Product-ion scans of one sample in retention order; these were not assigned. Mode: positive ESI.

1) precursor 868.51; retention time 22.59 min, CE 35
850.57 [999]
851.58 [500]
852.57 [91]

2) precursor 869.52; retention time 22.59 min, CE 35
850.56 [999]
851.58 [506]
852.58 [143]

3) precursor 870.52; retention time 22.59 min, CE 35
850.58 [999]
851.52 [449]
852.56 [148]

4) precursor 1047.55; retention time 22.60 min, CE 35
415.30 [999]
397.32 [235]
577.41 [171]
723.27 [60]
379.39 [47]
885.18 [44]

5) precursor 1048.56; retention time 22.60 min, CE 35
415.30 [999]
397.28 [255]
416.24 [236]
577.29 [212]
723.26 [49]
398.38 [46]
724.37 [41]

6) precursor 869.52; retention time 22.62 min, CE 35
850.52 [999]
851.56 [446]
852.55 [134]

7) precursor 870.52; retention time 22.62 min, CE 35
850.58 [999]
851.58 [477]
852.61 [125]

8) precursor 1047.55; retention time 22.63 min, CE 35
415.37 [999]
577.28 [334]
397.30 [280]
723.30 [69]
379.38 [51]
559.37 [41]

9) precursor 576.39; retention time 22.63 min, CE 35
558.50 [999]
559.43 [335]
253.14 [89]

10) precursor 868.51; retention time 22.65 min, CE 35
850.54 [999]
851.54 [475]
852.55 [109]

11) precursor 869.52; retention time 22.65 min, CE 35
850.54 [999]
851.56 [468]
852.60 [136]

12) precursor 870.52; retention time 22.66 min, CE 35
850.53 [999]
851.57 [482]
852.59 [134]

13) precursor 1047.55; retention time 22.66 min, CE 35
415.35 [999]
397.38 [309]
577.41 [176]
416.46 [58]
723.41 [50]
561.46 [44]

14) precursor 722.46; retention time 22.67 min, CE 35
704.47 [999]
705.49 [467]
253.33 [47]

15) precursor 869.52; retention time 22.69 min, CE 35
850.57 [999]
851.55 [438]
852.58 [125]

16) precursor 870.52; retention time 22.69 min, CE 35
850.58 [999]
851.57 [510]
852.57 [125]

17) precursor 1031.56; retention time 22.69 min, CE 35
869.32 [999]
415.37 [482]
577.25 [154]
397.22 [101]
723.53 [96]
725.30 [65]
870.46 [49]
379.30 [42]

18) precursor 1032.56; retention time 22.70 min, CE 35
869.34 [999]
415.33 [458]
870.36 [333]
577.29 [223]
723.19 [155]
416.38 [151]
397.37 [93]
578.43 [75]
724.48 [56]
725.36 [52]

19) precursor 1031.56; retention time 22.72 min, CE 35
869.32 [999]
415.34 [534]
577.33 [177]
397.28 [120]
723.56 [71]
725.28 [65]
379.44 [41]
722.85 [40]

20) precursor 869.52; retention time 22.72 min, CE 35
850.57 [999]
851.57 [441]
852.60 [121]

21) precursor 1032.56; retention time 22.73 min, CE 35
869.36 [999]
415.30 [499]
870.42 [346]
577.41 [146]
416.42 [128]
723.26 [104]
397.37 [94]
725.24 [67]
724.35 [54]
578.45 [43]

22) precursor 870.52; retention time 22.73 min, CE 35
850.61 [999]
851.54 [491]
852.58 [156]

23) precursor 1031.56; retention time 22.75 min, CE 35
869.34 [999]
415.42 [502]
577.51 [137]
723.21 [107]
397.36 [80]
725.25 [68]

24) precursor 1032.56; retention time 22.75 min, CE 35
869.38 [999]
415.34 [491]
870.40 [316]
577.30 [199]
723.39 [122]
416.34 [111]
397.39 [103]

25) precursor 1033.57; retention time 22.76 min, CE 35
869.33 [999]
415.31 [512]
870.35 [511]
577.32 [219]
416.32 [161]
723.43 [128]
397.39 [119]
871.39 [118]
724.35 [72]
725.36 [67]
578.44 [57]
722.75 [42]
379.39 [41]

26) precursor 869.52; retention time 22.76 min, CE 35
850.59 [999]
851.60 [458]
852.56 [132]

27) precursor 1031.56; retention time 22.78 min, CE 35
869.35 [999]
415.42 [456]
577.40 [154]
723.32 [125]
397.41 [97]
725.34 [61]

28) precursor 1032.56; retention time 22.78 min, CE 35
869.36 [999]
415.31 [519]
870.47 [345]
577.43 [226]
723.29 [108]
397.29 [104]
416.44 [98]
724.41 [48]
578.48 [46]

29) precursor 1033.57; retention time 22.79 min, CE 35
869.33 [999]
415.37 [470]
870.38 [462]
577.32 [180]
416.34 [142]
723.51 [127]
871.52 [97]
397.37 [95]
725.19 [72]
578.31 [63]
722.88 [44]
724.43 [43]

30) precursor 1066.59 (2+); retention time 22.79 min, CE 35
1031.37 [999]
994.63 [141]
863.61 [117]
1037.81 [86]
948.76 [74]
771.30 [51]
869.46 [51]
821.43 [42]

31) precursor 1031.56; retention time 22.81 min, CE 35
869.30 [999]
415.38 [458]
577.33 [148]
723.38 [109]
397.25 [85]
725.14 [58]
379.50 [41]

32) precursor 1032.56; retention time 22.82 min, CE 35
869.38 [999]
415.31 [502]
870.31 [351]
577.31 [243]
397.38 [142]
723.34 [133]
416.40 [113]
724.33 [50]

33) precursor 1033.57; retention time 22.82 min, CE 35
869.34 [999]
415.36 [581]
870.38 [520]
577.33 [190]
723.24 [159]
416.37 [143]
397.34 [117]
871.52 [102]
724.33 [72]
578.31 [59]
725.27 [45]

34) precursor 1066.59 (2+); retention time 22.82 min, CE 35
1031.44 [999]
863.65 [89]
869.39 [57]
1030.78 [55]
994.81 [54]
854.90 [53]
835.67 [47]
948.82 [45]
856.61 [44]

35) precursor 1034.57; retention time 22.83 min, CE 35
870.39 [999]
415.28 [391]
416.27 [390]
871.37 [308]
869.46 [240]
578.30 [159]
724.36 [144]
398.29 [78]
577.20 [72]
726.27 [63]
725.41 [60]
417.33 [58]
397.20 [54]
579.31 [52]
996.41 [49]
872.44 [45]

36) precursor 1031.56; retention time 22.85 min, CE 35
869.36 [999]
415.35 [433]
577.36 [145]
723.28 [128]
725.16 [83]
397.39 [82]

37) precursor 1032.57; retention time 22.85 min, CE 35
869.33 [999]
415.31 [394]
870.37 [324]
723.31 [113]
577.22 [106]
416.28 [91]
397.30 [71]
725.23 [51]
578.33 [41]

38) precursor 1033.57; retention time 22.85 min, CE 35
869.42 [999]
415.31 [543]
870.42 [448]
577.36 [205]
723.31 [155]
416.27 [136]
871.36 [116]
397.32 [105]
578.31 [85]
724.44 [52]
725.37 [48]
379.37 [42]

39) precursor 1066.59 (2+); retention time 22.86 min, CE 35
1031.34 [999]
994.72 [104]
863.45 [92]
948.72 [58]
869.70 [48]
826.38 [41]

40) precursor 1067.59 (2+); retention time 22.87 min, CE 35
1031.29 [999]
1032.34 [189]

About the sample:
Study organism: Solanum melongena
Instrument: LTQ-FT (Thermo Fisher Scientific)
Run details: tissue: flesh of fruit; organism: Solanum melongena; cultivar: Senryounigou
Data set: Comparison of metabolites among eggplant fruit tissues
